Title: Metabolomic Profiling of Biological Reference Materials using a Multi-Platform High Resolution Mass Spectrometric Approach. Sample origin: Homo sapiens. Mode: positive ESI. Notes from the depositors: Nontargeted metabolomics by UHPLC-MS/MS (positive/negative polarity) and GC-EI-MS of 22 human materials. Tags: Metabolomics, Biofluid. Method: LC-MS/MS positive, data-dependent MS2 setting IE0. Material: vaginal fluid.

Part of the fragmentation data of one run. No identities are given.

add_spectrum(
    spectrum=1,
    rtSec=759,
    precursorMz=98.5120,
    Mz=[53.0389,55.0545,55.9346,56.9426,56.9651,57.0339,57.9351,69.0335,70.0652,71.0492,71.0603,72.9370,74.9754,81.0333,81.0698,87.0041,90.9476,96.0090],
    RelativeIntensity=[2,1,1,2,100,2,1,3,5,7,2,2,2,2,4,5,2,1]
)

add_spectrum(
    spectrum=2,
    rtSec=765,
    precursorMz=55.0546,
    Mz=[51.0233,53.0025,53.0389,55.0545],
    RelativeIntensity=[2,19,38,100]
)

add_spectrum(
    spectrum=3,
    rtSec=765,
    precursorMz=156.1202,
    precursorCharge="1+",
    Mz=[72.9370,77.0418,90.9478,92.0810,93.0364,105.0730,110.0961,113.9635,114.0664,114.9663,121.0673,123.0837,131.9742,132.9766,133.1041],
    RelativeIntensity=[5,8,4,6,4,100,3,8,3,4,3,4,5,4,44]
)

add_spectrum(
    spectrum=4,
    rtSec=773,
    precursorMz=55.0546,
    Mz=[51.0234,53.0026,53.0390,55.0546],
    RelativeIntensity=[1,18,36,100]
)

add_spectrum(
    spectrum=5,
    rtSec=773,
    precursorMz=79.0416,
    Mz=[50.0155,51.0233,52.0311,53.0026,53.0390,53.9977,54.0103,55.0182,56.9651,64.0183,67.5099,71.0129,76.5152,79.0417],
    RelativeIntensity=[2,2,10,48,1,2,3,16,6,1,2,2,2,100]
)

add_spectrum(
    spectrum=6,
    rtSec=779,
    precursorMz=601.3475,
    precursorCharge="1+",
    Mz=[92.0796,131.9412,307.9689,563.3550,565.2776,565.3032,565.3702,565.4611,601.3427],
    RelativeIntensity=[2,1,1,19,2,2,100,3,100]
)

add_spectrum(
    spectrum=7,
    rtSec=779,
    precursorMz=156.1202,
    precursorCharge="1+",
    Mz=[72.9372,77.0417,80.9154,87.0623,90.9477,93.0366,105.0731,113.9635,114.9657,115.0937,123.0838,128.0076,128.0894,131.9744,132.9765,133.1044],
    RelativeIntensity=[5,10,2,3,3,4,100,6,4,2,3,4,2,4,5,36]
)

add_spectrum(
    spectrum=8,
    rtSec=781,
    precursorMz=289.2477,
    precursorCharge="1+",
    Mz=[60.0446,61.0480,174.9509,253.2348,279.0481,289.2496],
    RelativeIntensity=[100,21,20,38,19,17]
)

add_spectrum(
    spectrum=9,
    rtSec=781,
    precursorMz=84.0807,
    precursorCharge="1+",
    Mz=[56.0498,84.0808],
    RelativeIntensity=[100,56]
)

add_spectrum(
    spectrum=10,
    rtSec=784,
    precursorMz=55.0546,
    Mz=[51.0233,53.0025,53.0389,55.0546],
    RelativeIntensity=[2,19,39,100]
)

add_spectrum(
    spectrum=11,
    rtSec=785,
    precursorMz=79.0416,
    Mz=[50.0154,51.0233,52.0185,52.0311,53.0025,53.0390,53.9977,54.0103,55.0182,56.9651,64.0185,71.0128,79.0416],
    RelativeIntensity=[2,2,2,10,47,2,2,2,14,2,1,2,100]
)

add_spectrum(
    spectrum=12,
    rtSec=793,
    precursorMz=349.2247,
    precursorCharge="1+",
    Mz=[61.0399,61.9554,86.0964,92.0815,97.1011,120.0811,165.1281,184.0735,217.1955,277.2188,311.0433],
    RelativeIntensity=[100,2,3,4,3,4,2,5,5,4,3]
)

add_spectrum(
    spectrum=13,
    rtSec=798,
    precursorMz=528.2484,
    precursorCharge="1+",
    Mz=[60.0811,81.0700,85.0284,85.1012,86.0965,93.0697,95.0854,99.0803,104.1070,109.1009,113.0958,119.0860,142.0270,147.1168,151.1119,153.0908,155.0105,165.1280,175.1481,179.1427,184.0731,241.1955,259.2053,277.2160,277.2473,295.2250,307.0929,313.1914,333.2427,351.2523,387.2298,413.2090,431.2194,467.1947,485.2069,492.3179],
    RelativeIntensity=[2,3,4,2,3,2,4,4,5,2,4,2,3,3,3,3,15,7,3,4,10,4,12,100,3,6,3,4,3,15,23,8,52,8,20,6]
)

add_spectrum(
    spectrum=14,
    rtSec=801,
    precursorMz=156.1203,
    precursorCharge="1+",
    Mz=[59.0314,62.9897,72.9371,73.9375,75.0261,77.0417,81.0002,87.0623,90.9475,91.9481,93.0367,105.0730,113.9635,114.9654,115.0936,121.0677,123.0839,128.0889,131.9745,132.9766,133.1044,147.1203,151.1146,156.1204],
    RelativeIntensity=[1,1,7,4,1,9,2,3,5,3,6,100,11,10,3,3,4,1,7,8,42,2,1,2]
)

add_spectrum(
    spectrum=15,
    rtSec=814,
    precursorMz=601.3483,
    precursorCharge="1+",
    Mz=[104.1071,184.0736,341.3057,547.3586,563.3559,565.3704,601.3436],
    RelativeIntensity=[1,8,1,1,18,88,100]
)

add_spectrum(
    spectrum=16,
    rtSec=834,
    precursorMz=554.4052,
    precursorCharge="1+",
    Mz=[57.0698,60.0445,60.0809,69.0698,73.0394,83.0854,85.0283,86.0963,95.0854,104.1068,109.0509,120.9661,126.0774,132.0769,135.0302,152.0567,153.0409,164.0083,170.0673,184.0733,280.2641,298.2748,337.2762,355.2861,359.2582,377.2660,391.2642,395.2740,413.2454,457.2334,475.2432,500.2766,511.2198,518.2864,536.5083,554.4109],
    RelativeIntensity=[1,3,1,2,2,2,5,2,2,2,8,9,15,3,2,100,3,18,68,12,4,5,3,1,2,29,2,4,4,9,19,1,6,10,3,41]
)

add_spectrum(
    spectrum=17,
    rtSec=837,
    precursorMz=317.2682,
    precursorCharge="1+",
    Mz=[60.0447,67.0542,69.0702,109.1015,109.9110,163.0186,184.0733,240.0994,299.2003,299.2782,312.0299],
    RelativeIntensity=[100,47,28,33,27,31,35,52,45,39,34]
)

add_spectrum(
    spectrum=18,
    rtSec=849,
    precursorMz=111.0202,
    Mz=[56.0497,57.9351,68.0496,69.0446,69.0700,70.0652,78.9986,83.0604,84.0809,87.0041,88.0042,94.0038,94.0651,96.0095,96.0680,97.0095,98.0117,102.9566,106.0148,109.0278],
    RelativeIntensity=[1,3,2,1,3,13,2,2,3,8,73,1,3,1,1,100,1,2,12,4]
)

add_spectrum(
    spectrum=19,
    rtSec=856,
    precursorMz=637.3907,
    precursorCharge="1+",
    Mz=[72.0805,88.8726,92.0780,92.0831,143.0707,184.0734,217.1543,296.2936,316.7669,489.9885,540.7712,547.3604,547.4253,547.4458,563.3555,565.3667,575.9922,599.3268,601.3299,637.3927],
    RelativeIntensity=[1,1,2,1,1,2,1,2,1,1,1,66,1,2,6,3,1,9,8,100]
)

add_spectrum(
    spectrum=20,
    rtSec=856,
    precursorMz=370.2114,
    Mz=[60.0447,184.0732,217.1955,235.2054,252.2321,270.2425,294.2430,312.2531,334.2350,370.2123],
    RelativeIntensity=[4,3,2,3,4,9,2,49,100,10]
)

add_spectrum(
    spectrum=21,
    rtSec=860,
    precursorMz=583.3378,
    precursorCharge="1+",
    Mz=[92.0813,545.3455,547.3603,583.3329],
    RelativeIntensity=[1,13,100,96]
)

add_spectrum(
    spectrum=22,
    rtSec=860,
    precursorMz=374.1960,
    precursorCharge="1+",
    Mz=[81.0697,92.0790,95.0853,184.0730,190.1142,261.2214,278.2193,278.2480,279.2318,296.2285,312.1063,314.2256,320.2583,336.2225,338.2283,356.2356,374.1963],
    RelativeIntensity=[1,2,3,5,2,2,5,2,3,7,1,3,4,83,3,7,100]
)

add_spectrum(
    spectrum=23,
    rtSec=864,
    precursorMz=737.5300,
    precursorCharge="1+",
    Mz=[86.0965,104.1068,184.0734,554.4697,678.4607],
    RelativeIntensity=[4,4,100,14,3]
)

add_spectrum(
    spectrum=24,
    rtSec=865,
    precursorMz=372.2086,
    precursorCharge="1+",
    Mz=[57.0702,60.0446,83.0854,92.0779,95.0855,97.1010,184.0737,185.0765,217.1948,252.2320,260.7328,270.2433,294.2432,312.2531,314.2594,334.1931,334.2350,336.2432,354.2192,372.2036],
    RelativeIntensity=[1,5,2,1,1,2,5,1,2,6,1,11,9,68,5,2,100,5,1,13]
)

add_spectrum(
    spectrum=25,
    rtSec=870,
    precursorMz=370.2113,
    Mz=[57.0702,60.0446,81.0699,177.1646,184.0735,251.8597,252.2321,270.2425,281.9687,312.2532,334.2349,334.2758,370.2129],
    RelativeIntensity=[2,2,2,2,11,2,3,2,2,19,100,3,14]
)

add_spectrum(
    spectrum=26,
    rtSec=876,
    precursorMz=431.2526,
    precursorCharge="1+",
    Mz=[184.0734,359.2163,395.2766,431.2513],
    RelativeIntensity=[3,1,100,10]
)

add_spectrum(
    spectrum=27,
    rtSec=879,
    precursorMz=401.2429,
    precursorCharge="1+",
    Mz=[60.0448,70.9108,71.0855,83.0853,92.0788,95.0855,184.0735,205.0191,277.2140,296.2925,297.2976,298.3012,299.2771,341.2877,363.2702,365.2295,365.2743,401.2405],
    RelativeIntensity=[2,2,2,4,3,2,5,2,5,3,10,24,8,46,100,3,5,6]
)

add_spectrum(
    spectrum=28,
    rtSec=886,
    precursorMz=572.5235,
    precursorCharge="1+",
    Mz=[55.9731,56.0499,57.0701,60.0447,67.0544,68.0493,71.0857,72.0445,74.0605,81.0700,83.0857,86.0599,87.9316,89.0598,90.0549,95.0855,97.1010,104.1071,121.1003,177.0817,177.9236,184.0733,250.2515,251.2365,262.2532,263.2373,280.2631,281.2480,298.2735,316.2405,316.2845,334.2504,334.2944,536.5037,554.5149,572.5295],
    RelativeIntensity=[3,3,5,79,3,3,4,6,4,3,3,5,3,4,12,8,7,10,3,3,3,23,5,13,7,6,42,11,76,18,74,9,9,13,82,100]
)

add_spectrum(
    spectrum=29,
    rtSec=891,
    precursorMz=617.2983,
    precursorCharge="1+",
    Mz=[51.9741,73.9078,89.0596,104.1068,118.0242,121.1649,146.8437,184.0731,509.3217,527.3333,543.3273,545.3486,579.3052,581.3202,617.2919],
    RelativeIntensity=[1,1,1,1,1,1,1,3,2,2,4,21,8,74,100]
)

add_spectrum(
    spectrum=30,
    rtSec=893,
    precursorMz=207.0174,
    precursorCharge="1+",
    Mz=[51.0732,57.0709,74.9376,81.0699,95.0854,107.0849,115.9641,116.9718,117.9572,121.1333,133.9747,142.9750,143.9896,155.9955,156.9906,158.0111,165.9906,184.0016,189.1636],
    RelativeIntensity=[1,1,1,1,2,2,100,3,1,1,44,5,1,2,6,4,13,39,5]
)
